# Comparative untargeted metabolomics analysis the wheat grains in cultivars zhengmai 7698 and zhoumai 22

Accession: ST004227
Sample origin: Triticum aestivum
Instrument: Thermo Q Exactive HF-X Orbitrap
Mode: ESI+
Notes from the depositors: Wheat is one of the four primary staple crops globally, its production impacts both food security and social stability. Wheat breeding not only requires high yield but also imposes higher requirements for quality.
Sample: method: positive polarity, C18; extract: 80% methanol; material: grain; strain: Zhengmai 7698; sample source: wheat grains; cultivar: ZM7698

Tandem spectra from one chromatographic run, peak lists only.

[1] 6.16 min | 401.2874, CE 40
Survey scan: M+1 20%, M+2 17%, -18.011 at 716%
mz,intensity
64.9781,1
300.9703,1
401.2866,100

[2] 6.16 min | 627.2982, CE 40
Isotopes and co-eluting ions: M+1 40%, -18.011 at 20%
mz,intensity
64.9777,4
201.8400,3
245.0619,8
261.3088,4
289.0512,13
300.9728,8
361.2315,12
379.2466,15
380.9197,3
583.3108,20
609.2703,3
627.2941,100

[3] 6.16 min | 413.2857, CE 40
mz,intensity
381.2618,85
395.2410,100

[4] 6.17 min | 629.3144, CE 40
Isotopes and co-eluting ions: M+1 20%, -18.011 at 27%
mz,intensity
58.9609,2
64.9780,2
69.9214,2
69.9248,2
154.1157,2
214.7588,27
245.0622,8
289.0534,19
300.9601,8
328.8860,2
363.2499,15
381.2639,13
525.3942,2
543.3092,5
585.3207,15
611.3005,4
629.3112,100

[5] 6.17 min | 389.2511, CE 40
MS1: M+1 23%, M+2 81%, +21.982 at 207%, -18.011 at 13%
mz,intensity
64.9786,1
300.9768,1
357.0154,1
357.1309,1
357.2063,1
371.1821,1
389.2511,100

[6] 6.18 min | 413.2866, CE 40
mz,intensity
215.0967,17
215.1232,20
353.2280,11
381.2614,94
382.2634,12
395.2408,100

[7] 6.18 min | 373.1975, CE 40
mz,intensity
62.9824,3
64.9780,3
73.0475,2
81.0701,2
214.9290,4
214.9681,3
300.9679,2
313.1761,3
355.1866,3
357.2155,42
358.2208,4
359.0304,2
373.1962,100

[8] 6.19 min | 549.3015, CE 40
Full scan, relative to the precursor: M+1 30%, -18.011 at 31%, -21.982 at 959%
mz,intensity
58.9608,2
61.0309,2
61.0345,3
62.9824,10
64.9781,8
103.0134,26
104.9920,5
145.0226,5
147.0029,39
300.9425,2
300.9832,3
343.2188,2
345.2339,5
357.2329,3
365.2651,7
383.2734,2
387.2429,2
405.2576,13
425.2816,3
467.3012,7
517.3043,2
549.2944,100

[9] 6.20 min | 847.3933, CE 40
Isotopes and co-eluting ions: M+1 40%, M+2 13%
mz,intensity
189.2011,10
215.8931,17
215.9141,100
245.0634,27
289.0534,29
300.9400,9
300.9734,19
309.0554,9
354.8343,10
517.3774,9
537.3419,26
581.3284,59
599.3468,14
628.0203,10
803.3981,14
847.3860,63

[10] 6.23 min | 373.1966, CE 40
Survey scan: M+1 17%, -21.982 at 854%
mz,intensity
62.9824,2
73.0475,1
91.0576,1
214.9441,3
217.0819,2
217.8879,2
217.9095,1
257.1123,2
300.9474,1
309.0761,1
313.1784,1
329.1979,1
341.1022,1
355.1866,1
356.2163,1
357.2152,23
358.2216,2
359.0277,2
373.1962,100

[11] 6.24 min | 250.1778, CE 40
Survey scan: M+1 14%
mz,intensity
219.6115,1
250.1774,100

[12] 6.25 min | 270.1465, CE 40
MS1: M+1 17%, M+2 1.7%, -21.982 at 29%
mz,intensity
56.9656,1
81.0340,1
81.0707,1
84.9603,2
93.0701,1
135.0028,1
257.0331,1
257.1071,1
270.1464,100

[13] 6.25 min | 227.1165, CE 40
mz,intensity
67.0548,4
90.9771,100
158.9645,18

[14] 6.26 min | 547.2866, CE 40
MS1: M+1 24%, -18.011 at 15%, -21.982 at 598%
mz,intensity
62.9824,22
64.9781,34
103.0135,75
104.9925,9
117.0289,6
133.0241,5
145.0237,9
147.0030,100
221.1513,10
259.1654,25
275.1574,6
277.1750,7
293.2105,5
300.9611,12
343.2204,5
355.2153,6
363.2525,16
381.2599,7
385.2301,5
403.2441,39
423.2703,15
465.2835,39

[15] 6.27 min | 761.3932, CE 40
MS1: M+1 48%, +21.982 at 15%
mz,intensity
60.0813,5
86.0970,21
125.0000,15
184.0736,100
185.0770,13
203.0533,5
214.0051,6
214.0302,29
289.0515,6
300.9765,6
457.2372,5
495.3263,7
581.3259,6
717.4066,4
761.3909,34

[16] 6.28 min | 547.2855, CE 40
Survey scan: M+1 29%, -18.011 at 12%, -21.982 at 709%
mz,intensity
62.9825,9
64.9781,6
103.0134,32
104.9928,4
117.0279,3
133.0227,2
145.0227,3
147.0029,41
216.8073,7
221.1519,7
259.1645,12
277.1724,3
293.2050,3
343.2180,3
355.2229,4
363.2507,9
381.2573,2
403.2433,14
423.2712,6
465.2826,16
547.2796,100

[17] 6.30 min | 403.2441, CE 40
mz,intensity
56.9653,1
62.9824,12
64.9778,2
90.9767,1
105.0696,1
145.0236,5
177.0551,1
218.1390,1
259.1644,1
267.0956,4
300.9586,3
336.2961,1
345.2042,2
353.1992,2
355.2200,2
367.2221,2
371.1450,3
371.2141,8
375.0097,3
383.2157,4
385.2406,9
403.2438,100

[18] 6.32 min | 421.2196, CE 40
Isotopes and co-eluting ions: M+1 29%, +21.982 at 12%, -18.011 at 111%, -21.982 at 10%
mz,intensity
62.9825,16
64.9780,24
69.9311,9
80.9481,16
90.9771,27
121.0899,9
131.0859,10
151.0372,11
169.1004,12
216.8924,43
216.9204,59
226.9526,14
300.9429,20
300.9804,22
332.7428,11
361.2333,27
385.1968,31
389.2321,16
403.2063,100

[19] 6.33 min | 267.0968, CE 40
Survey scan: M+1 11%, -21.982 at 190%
mz,intensity
107.0495,1
267.0963,100

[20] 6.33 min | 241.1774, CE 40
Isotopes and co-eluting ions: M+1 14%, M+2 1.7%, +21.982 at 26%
mz,intensity
58.0656,1
75.0266,2
93.0371,2
181.0505,1
209.1151,4
215.0211,1
215.0479,1
227.0214,1
229.0022,1
241.1771,100

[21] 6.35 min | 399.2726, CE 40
mz,intensity
399.2429,100
399.3690,1

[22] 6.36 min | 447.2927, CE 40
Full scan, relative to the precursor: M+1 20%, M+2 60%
mz,intensity
60.0815,1
64.9783,2
72.0816,1
105.0703,1
135.0034,1
135.0805,1
267.0978,1
300.9425,2
300.9860,1
415.2039,1
415.2511,1
416.2419,1
433.2228,1
447.2932,100

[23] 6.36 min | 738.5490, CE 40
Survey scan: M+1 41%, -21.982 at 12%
mz,intensity
67.0440,1
82.0574,3
110.0286,1
133.1228,1
143.0643,1
242.8837,1
278.8827,1
300.9755,4
484.3270,3
508.6181,2
738.5485,100

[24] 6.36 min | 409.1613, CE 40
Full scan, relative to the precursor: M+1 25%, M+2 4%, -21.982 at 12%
mz,intensity
216.7763,1
409.1617,100

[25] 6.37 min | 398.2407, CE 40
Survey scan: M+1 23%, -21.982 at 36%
mz,intensity
214.8848,2
398.2412,100

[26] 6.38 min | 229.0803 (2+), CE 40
mz,intensity
56.9656,26
57.0342,8
93.0704,34
98.9758,25
105.0703,11
107.0258,8
110.9757,17
121.0650,100
128.9861,11
140.0306,15
140.9859,8
149.0360,7
153.0385,45
155.0017,6
158.9966,13
162.0438,62
162.5455,8
169.0517,12
171.0491,10
173.0123,8
191.0544,6
213.0673,15

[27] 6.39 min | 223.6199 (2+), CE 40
mz,intensity
57.0694,7
207.6068,40
208.1082,8
216.6119,100
217.1136,21
223.6198,17
228.1202,5
348.1590,13

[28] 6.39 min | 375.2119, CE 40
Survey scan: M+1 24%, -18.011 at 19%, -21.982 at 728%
mz,intensity
57.0705,100
125.0711,13
126.0550,13
208.1446,8
209.1285,40
210.1124,5
218.1288,15
219.1129,9
275.1753,25
292.2018,35
293.1858,33
302.1861,68
358.2487,5
375.2103,24

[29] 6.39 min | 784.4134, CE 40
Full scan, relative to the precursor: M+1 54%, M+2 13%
mz,intensity
60.0071,5
86.0965,6
124.9375,15
124.9998,8
184.0735,34
214.7875,5
300.9633,19
398.2412,100
461.2034,46
633.4471,5

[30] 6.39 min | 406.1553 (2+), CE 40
mz,intensity
56.9655,5
98.9757,15
105.0702,98
106.0736,9
110.9757,5
119.0858,6
121.0650,9
122.0126,7
124.9911,12
143.0018,10
144.0256,25
166.0388,32
185.0124,13
203.0228,7
214.5014,6
226.0676,42
226.5693,9
257.0326,5
286.0962,100
286.5979,28
346.1250,36
346.6267,13

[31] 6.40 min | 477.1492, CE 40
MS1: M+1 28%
mz,intensity
409.1620,100
410.1651,8
445.2779,4

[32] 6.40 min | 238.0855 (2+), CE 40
mz,intensity
56.9656,22
62.5034,25
81.0705,10
93.0705,29
98.9758,15
105.0701,14
121.0647,83
132.0892,13
140.0300,12
145.5508,12
153.0394,31
162.0439,46
213.0692,42
216.6136,15
222.0733,23
224.0650,22
225.0437,37
227.0240,13
238.0831,100
241.0383,18
259.0477,10
300.9509,57

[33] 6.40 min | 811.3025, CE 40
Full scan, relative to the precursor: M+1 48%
mz,intensity
98.9756,11
213.8315,100
213.8576,68
300.9435,18
300.9834,20
425.1337,15
459.4604,10
786.2318,10

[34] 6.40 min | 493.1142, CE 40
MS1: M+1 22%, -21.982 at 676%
mz,intensity
56.9655,2
64.9780,1
90.9769,2
98.9758,4
124.9525,3
124.9911,4
143.0013,4
146.9730,3
161.0124,2
164.9835,2
166.9628,11
184.9737,2
192.9786,32
210.9890,6
214.1372,2
214.1631,7
229.0156,2
288.9225,3
349.1410,11
373.0552,2
493.1134,100

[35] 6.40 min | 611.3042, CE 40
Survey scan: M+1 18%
mz,intensity
67.9200,2
67.9235,3
201.9878,2
213.8680,12
213.8942,32
245.0627,14
289.0534,35
300.9401,5
300.9820,7
345.2379,11
363.2505,15
567.3124,17
611.3018,100

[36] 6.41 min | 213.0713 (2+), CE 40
mz,intensity
56.9656,31
57.0343,10
84.9598,6
93.0703,40
98.9758,31
107.0254,13
110.9756,18
116.9862,8
121.0649,100
128.9860,14
140.0311,11
140.9854,7
153.0384,18
154.0622,12
155.0010,8
157.1009,8
158.9961,13
162.0434,18
173.0127,12
181.0498,15
213.0730,6
216.5972,13

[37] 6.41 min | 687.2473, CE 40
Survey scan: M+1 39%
mz,intensity
55.9510,14
64.9781,18
100.9021,17
300.9549,86
409.1614,100

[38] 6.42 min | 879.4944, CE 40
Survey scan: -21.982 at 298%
mz,intensity
124.9376,5
214.9110,24
214.9322,5
268.9797,8
283.0188,9
286.9541,5
286.9903,100
300.9567,10
305.0006,5
461.2041,5
879.4986,42

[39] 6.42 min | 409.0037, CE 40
mz,intensity
214.0190,100
214.0446,21

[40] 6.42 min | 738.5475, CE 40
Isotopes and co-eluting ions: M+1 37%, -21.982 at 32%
mz,intensity
82.0580,2
82.0623,3
182.0880,1
184.0732,2
300.9564,5
301.0105,2
409.1623,2
484.3212,4
683.4364,2
738.5485,100

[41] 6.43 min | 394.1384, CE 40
mz,intensity
57.0707,13
209.1281,5
300.9687,7
302.1861,5
303.1898,6
376.2598,32
377.2629,100

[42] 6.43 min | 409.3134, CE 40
mz,intensity
217.3533,100
289.1039,33

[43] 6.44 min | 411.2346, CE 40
mz,intensity
97.0652,88
109.0651,100
215.9620,70
379.2450,37

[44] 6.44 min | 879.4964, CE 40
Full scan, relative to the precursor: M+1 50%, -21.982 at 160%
mz,intensity
124.9371,5
268.9792,7
283.0180,5
286.9906,100
461.2025,5
879.4976,37

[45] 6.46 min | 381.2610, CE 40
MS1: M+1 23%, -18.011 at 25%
mz,intensity
215.0772,2
215.1035,1
300.9782,1
363.2494,1
381.2610,100

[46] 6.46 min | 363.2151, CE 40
mz,intensity
56.9654,22
90.9772,100
158.9644,48
217.8894,40
226.9516,39
331.1523,50
331.1962,13
349.1685,54

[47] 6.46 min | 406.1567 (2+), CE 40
mz,intensity
69.0342,9
98.9758,13
105.0702,100
106.0737,25
111.0209,5
121.0648,19
122.0684,9
143.0017,8
144.0254,18
166.0387,25
185.0135,8
215.0622,43
226.0670,33
226.5708,6
286.0964,76
286.5978,20
298.2557,8
300.9505,7
300.9867,7
346.1250,29
346.6273,8
389.1870,7

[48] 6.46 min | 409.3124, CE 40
mz,intensity
289.1049,97
300.9804,100

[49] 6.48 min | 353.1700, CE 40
mz,intensity
55.0549,3
67.0549,3
90.9771,3
95.0856,3
215.9092,7
215.9357,8
300.9703,5
321.2064,3
335.1580,9
335.2176,4
339.2204,4
353.1704,100

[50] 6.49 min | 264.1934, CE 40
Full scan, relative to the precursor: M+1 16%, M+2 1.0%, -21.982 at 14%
mz,intensity
218.0198,2
264.1934,100

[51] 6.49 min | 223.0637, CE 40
mz,intensity
57.0705,5
73.0475,10
91.0575,4
133.1009,4
191.0013,12
207.0327,19
209.0118,76
213.7586,5
223.0637,100

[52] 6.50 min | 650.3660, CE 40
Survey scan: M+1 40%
mz,intensity
51.0798,30
64.0307,26
83.8854,29
300.9569,100
343.7873,30
398.0354,32
409.1617,63
539.9564,28

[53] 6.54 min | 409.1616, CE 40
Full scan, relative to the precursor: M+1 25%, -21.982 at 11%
mz,intensity
289.1054,1
409.1620,100

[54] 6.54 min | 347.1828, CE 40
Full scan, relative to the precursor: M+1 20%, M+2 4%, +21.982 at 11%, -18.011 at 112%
mz,intensity
56.9655,2
80.9480,2
106.0649,3
107.0856,1
136.0615,1
170.0219,2
185.0442,2
204.1747,1
215.0911,6
215.1177,4
278.8931,1
300.9613,3
302.2829,5
315.1564,2
315.1950,2
319.0128,2
329.1336,1
329.1719,3
329.2104,1
330.2794,24
333.1744,3
347.1812,100

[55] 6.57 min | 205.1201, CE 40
mz,intensity
58.0659,100
146.0601,8
188.0709,6

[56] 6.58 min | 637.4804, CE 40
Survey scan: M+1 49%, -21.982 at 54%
mz,intensity
64.9783,3
300.9337,5
300.9782,11
518.0093,3
637.4828,100

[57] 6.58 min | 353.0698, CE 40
mz,intensity
56.9655,5
62.9824,3
80.9483,4
90.9770,6
95.0859,4
214.1160,35
216.9228,4
300.9764,7
321.2089,8
335.1504,4
335.1881,9
339.2194,8
353.0693,100

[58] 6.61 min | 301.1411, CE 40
mz,intensity
55.0550,1
57.0708,1
70.0657,1
84.9603,2
93.0693,1
97.0651,1
107.0857,1
109.1014,1
121.1013,1
133.1007,1
145.1010,2
161.0972,1
161.1325,1
165.0183,1
245.0782,2
258.0531,2
301.1411,100

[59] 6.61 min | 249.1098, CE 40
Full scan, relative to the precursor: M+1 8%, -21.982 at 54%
mz,intensity
57.0706,2
58.0659,2
67.0550,2
81.0705,3
84.9604,2
86.0970,2
91.0550,1
95.0860,2
98.0969,2
105.0703,2
107.0856,2
119.0862,2
121.0647,2
121.1011,3
137.0598,3
137.0957,2
160.0763,2
174.9023,2
192.9120,2
220.9070,3
231.1752,2
249.1106,100

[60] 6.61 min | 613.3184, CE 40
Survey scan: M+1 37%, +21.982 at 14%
mz,intensity
64.9777,3
83.9160,2
239.9702,3
245.0628,11
289.0531,32
300.9736,6
347.2531,6
365.2632,6
569.3244,9
613.3162,100

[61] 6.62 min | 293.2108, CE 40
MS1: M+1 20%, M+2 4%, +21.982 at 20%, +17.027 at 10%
mz,intensity
55.0549,10
57.0706,20
67.0548,12
69.0706,8
79.0548,10
81.0704,16
85.0653,14
91.0547,10
93.0702,11
95.0496,11
95.0859,10
105.0701,9
107.0493,8
107.0859,11
109.1016,8
137.0960,32
149.0959,8
175.1118,9
191.1430,20
237.1122,12
275.2004,39
293.2098,100

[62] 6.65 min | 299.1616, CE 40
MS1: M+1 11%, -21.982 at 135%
mz,intensity
56.9656,8
69.0705,4
70.0658,4
81.0341,5
84.9603,100
102.9705,7
124.0760,4
216.8940,21
267.0343,6
282.9952,5
283.0301,6
285.0450,34
285.1379,7
299.1590,93

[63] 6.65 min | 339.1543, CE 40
mz,intensity
62.9825,81
77.9691,4
81.0701,4
144.9989,4
148.9940,3
163.0101,9
181.0203,8
214.1490,5
214.1752,13
266.1238,4
307.1886,9
311.0471,21
329.0580,8
339.1526,100
